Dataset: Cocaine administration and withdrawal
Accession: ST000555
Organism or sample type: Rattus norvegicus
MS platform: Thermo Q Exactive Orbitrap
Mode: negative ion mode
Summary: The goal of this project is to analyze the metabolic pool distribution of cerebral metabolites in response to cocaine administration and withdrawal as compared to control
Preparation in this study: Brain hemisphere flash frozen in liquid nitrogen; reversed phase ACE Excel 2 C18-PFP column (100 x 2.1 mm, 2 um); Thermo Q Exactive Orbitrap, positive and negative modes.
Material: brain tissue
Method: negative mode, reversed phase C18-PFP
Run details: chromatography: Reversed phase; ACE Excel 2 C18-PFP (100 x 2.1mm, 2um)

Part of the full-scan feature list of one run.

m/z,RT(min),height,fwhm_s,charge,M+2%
116.1,0.70,3.4e4,2,-,-
340.0,0.70,3.4e4,2,-,-
322.1,0.70,3.3e4,2,-,-
350.1,0.70,3.1e4,4,-,-
429.9,0.70,3.0e4,4,-,-
355.0,0.70,2.6e4,6,-,-
387.4,0.70,2.2e4,3,-,-
339.1,0.70,2.1e4,7,-,-
558.9,0.70,2.1e4,2,-,-
370.1,0.70,1.9e4,1,-,-
209.1,0.70,1.8e4,1,-,-
99.0,0.70,7.2e3,2,-,-
697.5,0.70,5.9e3,2,-,-
354.0,0.70,3.9e4,2,-,-
369.2,0.70,3.0e4,2,-,-
338.0,0.70,2.4e4,3,-,-
521.0,0.70,2.3e4,5,-,-
194.1,0.70,2.0e4,2,-,-
121.1,0.70,1.9e4,2,-,-
170.2,0.70,1.6e4,1,-,-
97.0,0.70,1.2e4,11,-,-
579.1,0.70,8.5e3,2,-,-
544.0,0.71,4.1e4,2,-,-
349.2,0.71,3.4e4,3,-,-
379.0,0.71,2.7e4,5,-,-
720.7,0.71,2.2e4,3,1,-
698.5,0.71,1.8e4,2,-,-
894.9,0.71,1.5e4,2,-,-
904.8,0.71,6.9e3,1,-,-
892.0,0.71,6.1e3,4,-,-
103.1,0.72,3.3e4,5,-,-
721.1,0.72,1.4e4,4,1,-
475.2,0.72,5.7e3,2,-,-
844.1,0.72,3.9e4,2,1,-
708.2,0.72,2.6e4,3,-,-
176.1,0.72,1.6e4,2,-,-
470.1,0.72,6.5e3,2,-,-
774.9,0.73,2.0e4,2,-,-
947.2,0.73,1.6e4,3,-,-
981.0,0.73,1.3e4,2,-,-
